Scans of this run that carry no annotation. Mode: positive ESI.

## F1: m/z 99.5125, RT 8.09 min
{"data": {"97.009": 100, "88.005": 64, "98.010": 23, "79.999": 12, "89.001": 8, "92.946": 6}}

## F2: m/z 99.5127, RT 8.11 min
{"data": {"97.010": 100, "88.005": 22, "98.007": 21, "79.001": 15, "89.003": 10, "79.996": 5, "76.931": 5, "84.940": 5}}

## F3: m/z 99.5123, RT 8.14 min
{"data": {"88.005": 100, "97.011": 97, "98.008": 63, "89.002": 25, "78.998": 12, "79.998": 11, "90.000": 11, "97.986": 8}}

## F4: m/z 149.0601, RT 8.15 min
{"data": {"149.062": 100, "105.035": 44, "126.967": 14, "116.977": 13, "75.927": 11, "124.967": 8, "126.953": 8, "77.037": 5}}

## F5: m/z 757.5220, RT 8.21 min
{"data": {"757.520": 100, "157.123": 6, "456.829": 5, "235.161": 5, "331.214": 4, "563.398": 4, "445.278": 4, "138.070": 4, "390.243": 4, "389.251": 4, "140.115": 3, "186.127": 3, "447.296": 3, "507.248": 3}}

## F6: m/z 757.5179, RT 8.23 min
{"data": {"757.521": 100, "99.080": 4, "175.134": 4, "177.122": 3, "117.098": 3, "387.232": 3, "184.998": 3, "123.043": 2, "621.424": 2, "87.046": 2, "360.257": 2, "186.122": 2, "680.454": 2, "750.103": 2}}

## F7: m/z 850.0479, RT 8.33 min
{"data": {"808.007": 100, "809.002": 18, "675.986": 14, "847.606": 14, "246.923": 12, "227.928": 12, "534.387": 11, "245.938": 10, "225.930": 10, "809.996": 9, "297.936": 8, "533.377": 8, "815.623": 8, "258.960": 8}}

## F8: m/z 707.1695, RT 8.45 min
{"data": {"707.169": 100, "365.137": 15, "371.099": 13, "267.004": 11, "225.044": 9, "357.070": 8, "285.013": 8, "283.044": 6, "299.078": 6, "207.029": 5, "224.066": 5, "356.066": 5, "329.026": 5, "429.085": 5}}

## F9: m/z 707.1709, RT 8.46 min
{"data": {"707.172": 100, "365.138": 23, "373.100": 14, "299.068": 12, "355.074": 10, "285.008": 9, "359.035": 8, "223.063": 8, "149.045": 8, "91.055": 8, "226.044": 7, "268.003": 7, "372.100": 6, "267.003": 6}}

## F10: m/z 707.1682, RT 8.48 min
{"data": {"707.169": 100, "299.064": 42, "301.065": 27, "285.009": 25, "366.145": 23, "109.064": 23, "223.064": 22, "360.034": 21, "371.105": 18, "91.057": 18, "365.131": 16, "543.892": 14, "207.034": 14, "210.011": 14}}

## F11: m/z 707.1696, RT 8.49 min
{"data": {"365.137": 100, "81.029": 24, "515.108": 22, "687.148": 20, "204.158": 19, "135.082": 18, "188.108": 18, "155.000": 18, "296.794": 18, "542.469": 18, "159.119": 17, "233.031": 17, "531.290": 16, "417.208": 16}}

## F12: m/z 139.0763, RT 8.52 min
{"data": {"139.073": 100, "126.968": 34, "115.965": 18, "101.045": 15, "116.968": 14, "97.064": 13, "98.962": 13, "117.970": 12, "94.055": 11, "98.074": 5}}

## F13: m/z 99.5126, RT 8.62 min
{"data": {"97.010": 100, "88.005": 37, "89.002": 18, "78.998": 7, "98.001": 5, "92.949": 4, "83.998": 3, "79.995": 3, "76.932": 2}}

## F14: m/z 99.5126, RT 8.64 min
{"data": {"97.009": 100, "88.004": 77, "98.006": 20, "89.004": 15, "93.004": 9, "78.998": 5, "96.977": 5, "84.945": 4}}

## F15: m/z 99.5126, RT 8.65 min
{"data": {"97.010": 100, "88.005": 47, "98.008": 30, "89.003": 9, "83.998": 8, "78.999": 7}}

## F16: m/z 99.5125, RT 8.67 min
{"data": {"97.011": 100, "88.005": 30, "78.999": 15, "98.011": 8, "96.991": 7, "86.996": 6, "85.923": 5, "86.947": 5}}

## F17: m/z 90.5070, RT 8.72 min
{"data": {"88.003": 100}}

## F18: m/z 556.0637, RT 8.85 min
{"data": {"108.087": 100, "117.090": 85, "175.134": 72, "87.044": 61, "115.076": 60, "81.031": 53, "195.152": 46, "157.122": 39, "99.083": 38, "389.258": 33, "447.291": 33, "291.228": 28, "505.331": 26, "137.105": 26}}

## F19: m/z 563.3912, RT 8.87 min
{"data": {"81.031": 100, "447.294": 95, "561.419": 85, "389.246": 82, "310.310": 74, "186.121": 61, "554.875": 60, "380.245": 55, "351.226": 51, "175.134": 47, "273.186": 39, "409.257": 36, "409.284": 35, "117.089": 33}}

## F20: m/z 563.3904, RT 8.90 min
{"data": {"117.094": 100, "389.248": 100, "81.031": 87, "331.208": 77, "447.293": 76, "409.265": 67, "505.337": 52, "99.080": 46, "282.284": 44, "313.197": 43, "175.141": 39, "310.318": 36, "126.030": 33, "487.321": 32}}

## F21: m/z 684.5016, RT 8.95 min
{"data": {"117.091": 100, "108.085": 68, "87.043": 36, "115.076": 34, "137.106": 26, "99.082": 14, "175.133": 11, "367.148": 9, "166.131": 9, "157.132": 8, "167.134": 7, "233.178": 7, "337.111": 7, "366.143": 7}}

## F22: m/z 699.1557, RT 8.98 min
{"data": {"697.409": 100, "81.030": 27, "389.250": 23, "117.093": 23, "525.355": 21, "157.124": 21, "447.294": 19, "87.045": 17, "409.272": 16, "496.330": 16, "99.080": 16, "438.295": 15, "438.787": 14, "554.876": 13}}

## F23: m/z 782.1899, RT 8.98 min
{"data": {"117.091": 100, "782.188": 91, "175.133": 73, "108.086": 52, "118.094": 43, "87.041": 32, "693.991": 27, "99.079": 24, "115.075": 18, "600.427": 17, "299.059": 16, "166.124": 16, "137.106": 15, "233.177": 14}}

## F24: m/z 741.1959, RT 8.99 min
{"data": {"299.062": 100, "117.093": 40, "359.028": 29, "429.088": 26, "175.134": 24, "415.039": 23, "503.105": 21, "300.065": 20, "239.095": 18, "301.064": 16, "267.001": 15, "167.054": 14, "149.045": 13, "281.053": 12}}

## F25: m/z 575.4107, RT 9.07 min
{"data": {"108.085": 100, "81.032": 77, "117.091": 66, "137.109": 43, "447.294": 40, "175.134": 37, "99.078": 36, "166.129": 35, "87.043": 34, "186.126": 31, "115.075": 29, "101.095": 25, "157.125": 22, "244.170": 17}}

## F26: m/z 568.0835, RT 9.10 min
{"data": {"117.091": 100, "565.337": 97, "108.086": 71, "115.075": 38, "87.044": 36, "137.106": 31, "566.341": 31, "175.135": 29, "99.080": 28, "118.094": 21, "233.171": 20, "101.095": 14, "309.230": 9, "157.121": 9}}

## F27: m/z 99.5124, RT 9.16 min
{"data": {"88.004": 100, "97.010": 68, "98.003": 21, "78.996": 13, "83.999": 9, "92.951": 8, "97.953": 7}}

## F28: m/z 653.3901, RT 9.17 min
{"data": {"653.389": 100, "337.105": 69, "338.109": 15, "339.113": 7, "195.101": 6, "87.054": 5, "411.381": 5, "651.468": 4, "193.096": 4, "251.136": 4, "384.230": 4, "239.097": 4, "142.076": 4, "176.994": 4}}

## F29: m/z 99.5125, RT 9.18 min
{"data": {"97.009": 100, "88.005": 65, "98.009": 35, "89.001": 30, "78.998": 22, "89.074": 10, "83.997": 10, "84.944": 10, "93.000": 10}}

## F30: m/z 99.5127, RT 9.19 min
{"data": {"97.010": 100, "88.006": 47, "98.006": 9, "97.109": 8, "89.001": 6, "83.999": 4, "86.935": 4}}

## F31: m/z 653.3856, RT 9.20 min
{"data": {"653.392": 100, "337.106": 81, "338.106": 28, "243.084": 5, "123.084": 4, "215.026": 4, "193.080": 4, "157.122": 4, "428.076": 4, "96.088": 4, "443.369": 4, "211.098": 3, "595.463": 3, "351.217": 3}}

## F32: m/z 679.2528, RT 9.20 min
{"data": {"117.091": 100, "365.133": 75, "337.108": 41, "99.080": 32, "115.078": 29, "366.137": 28, "175.135": 26, "87.042": 22, "108.087": 21, "677.334": 12, "79.063": 12, "225.039": 11, "365.855": 11, "81.071": 10}}

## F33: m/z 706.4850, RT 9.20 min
{"data": {"706.484": 100, "365.138": 33, "117.093": 23, "467.302": 17, "175.135": 14, "99.079": 11, "366.139": 10, "313.202": 10, "87.046": 8, "115.077": 7, "118.092": 7, "391.253": 7, "81.032": 7, "384.887": 7}}

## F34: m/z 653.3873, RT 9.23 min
{"data": {"653.388": 100, "337.105": 79, "338.113": 23, "650.444": 5, "209.081": 5, "108.085": 4, "95.085": 4, "313.159": 4, "380.749": 4, "651.421": 3, "150.105": 3, "188.982": 3, "566.098": 3, "75.045": 3}}

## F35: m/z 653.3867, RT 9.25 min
{"data": {"653.392": 100, "337.107": 91, "338.112": 19, "111.117": 8, "315.151": 7, "175.133": 7, "651.390": 6, "285.016": 5, "337.071": 5, "87.039": 5, "149.129": 5, "403.198": 5, "189.086": 5, "247.859": 5}}

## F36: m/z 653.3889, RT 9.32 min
{"data": {"653.388": 100, "337.104": 90, "338.108": 18, "117.091": 7, "267.123": 6, "609.428": 6, "651.262": 5, "177.089": 4, "218.018": 4, "287.174": 4, "111.045": 4, "337.153": 4, "355.262": 4, "342.215": 3}}

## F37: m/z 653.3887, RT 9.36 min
{"data": {"653.393": 100, "337.107": 87, "338.105": 11, "117.091": 5, "112.088": 3, "302.911": 3, "175.134": 3, "403.196": 3, "175.147": 3, "145.970": 3, "195.805": 3, "196.855": 3, "219.150": 3, "166.127": 3}}

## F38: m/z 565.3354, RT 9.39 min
{"data": {"565.337": 100, "282.280": 14, "310.314": 13, "327.338": 9, "155.034": 5, "453.214": 5, "299.312": 4, "122.108": 4, "283.289": 4, "137.109": 4, "223.127": 3, "229.181": 3, "93.069": 3, "491.907": 3}}

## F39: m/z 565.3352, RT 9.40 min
{"data": {"565.334": 100, "310.311": 22, "563.449": 11, "123.042": 8, "282.284": 8, "284.297": 7, "562.661": 7, "311.318": 7, "327.337": 7, "251.062": 5, "281.213": 5, "149.135": 5, "359.166": 5, "85.088": 4}}

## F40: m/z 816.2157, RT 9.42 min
{"data": {"299.062": 100, "355.073": 73, "359.031": 47, "266.998": 45, "225.043": 44, "167.055": 32, "239.095": 31, "356.075": 29, "281.060": 25, "149.045": 25, "147.066": 24, "418.990": 23, "285.008": 21, "301.061": 19}}

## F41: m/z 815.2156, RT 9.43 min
{"data": {"355.071": 100, "299.062": 73, "356.072": 55, "239.096": 50, "167.058": 26, "285.011": 26, "149.046": 25, "225.046": 24, "429.095": 22, "359.034": 22, "240.098": 17, "207.034": 16, "415.037": 16, "221.083": 13}}

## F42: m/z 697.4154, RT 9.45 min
{"data": {"697.412": 100, "108.086": 10, "117.093": 10, "279.200": 5, "542.277": 5, "361.140": 4, "183.079": 4, "379.733": 4, "147.065": 4, "243.134": 4, "297.226": 4, "193.086": 4, "400.408": 4, "585.286": 4}}

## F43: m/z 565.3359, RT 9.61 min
{"data": {"565.337": 100, "310.317": 14, "282.276": 8, "327.332": 6, "427.212": 5, "311.320": 5, "299.308": 4, "453.221": 4, "197.082": 4, "563.750": 4, "158.961": 4, "200.034": 4, "164.088": 4, "281.299": 3}}

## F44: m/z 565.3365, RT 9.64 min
{"data": {"565.336": 100, "282.283": 21, "310.311": 16, "281.303": 12, "299.301": 8, "97.066": 7, "263.254": 6, "300.328": 6, "311.148": 6, "137.974": 6, "311.317": 5, "139.038": 5, "327.360": 5, "139.076": 5}}

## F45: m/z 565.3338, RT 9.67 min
{"data": {"565.337": 100, "282.282": 14, "225.041": 8, "311.324": 8, "310.311": 7, "309.328": 6, "283.285": 6, "124.088": 6, "199.000": 5, "305.079": 5, "193.781": 5, "147.083": 5, "265.249": 4, "221.121": 4}}

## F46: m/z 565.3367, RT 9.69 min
{"data": {"565.334": 100, "282.278": 21, "310.316": 8, "309.333": 5, "109.099": 5, "281.294": 5, "265.259": 5, "179.069": 5, "300.312": 4, "363.167": 4, "238.032": 4, "562.401": 4, "123.080": 4, "299.306": 3}}

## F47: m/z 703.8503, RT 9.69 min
{"data": {"117.091": 100, "108.086": 58, "175.133": 36, "87.044": 31, "115.076": 28, "365.143": 26, "99.081": 23, "157.121": 17, "137.107": 15, "233.177": 13, "118.095": 10, "101.098": 9, "135.104": 7, "100.082": 7}}

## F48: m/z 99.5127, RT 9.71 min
{"data": {"97.010": 100, "88.003": 36, "89.000": 29, "78.999": 15, "98.006": 5}}

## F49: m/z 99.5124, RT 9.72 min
{"data": {"97.011": 100, "88.004": 54, "98.008": 23, "78.998": 12}}

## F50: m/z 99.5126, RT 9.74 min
{"data": {"97.010": 100, "88.004": 86, "93.004": 22, "88.998": 15, "78.999": 13, "83.999": 8}}

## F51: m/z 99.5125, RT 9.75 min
{"data": {"97.010": 100, "98.009": 22, "88.004": 18, "78.999": 17, "87.961": 8}}

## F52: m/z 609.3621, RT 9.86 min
{"data": {"609.362": 100, "271.116": 6, "607.385": 4, "605.399": 3, "140.043": 3, "172.073": 3, "432.232": 3, "210.140": 3, "349.269": 3, "457.101": 3, "578.635": 3, "156.093": 3, "579.638": 3, "117.092": 3}}

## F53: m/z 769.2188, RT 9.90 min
{"data": {"175.135": 100, "108.087": 94, "117.091": 91, "99.080": 90, "115.076": 74, "206.142": 51, "235.162": 49, "244.167": 47, "87.043": 37, "215.171": 36, "157.120": 36, "737.497": 35, "186.123": 34, "621.419": 31}}

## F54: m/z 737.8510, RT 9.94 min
{"data": {"438.293": 100, "467.312": 76, "496.335": 74, "157.107": 74, "389.256": 70, "117.090": 70, "563.371": 69, "505.331": 67, "583.389": 66, "467.805": 65, "215.148": 64, "380.745": 62, "380.257": 56, "409.267": 52}}

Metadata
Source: Homo sapiens
MS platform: maXis
Study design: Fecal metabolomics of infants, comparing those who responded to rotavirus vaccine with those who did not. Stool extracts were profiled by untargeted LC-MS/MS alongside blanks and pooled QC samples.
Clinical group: rotavirus vaccine non-responder
Extract: 90% ethanol
Cesarean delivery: No
Material: stool
Treatment: antibiotic use: <6 months
Project: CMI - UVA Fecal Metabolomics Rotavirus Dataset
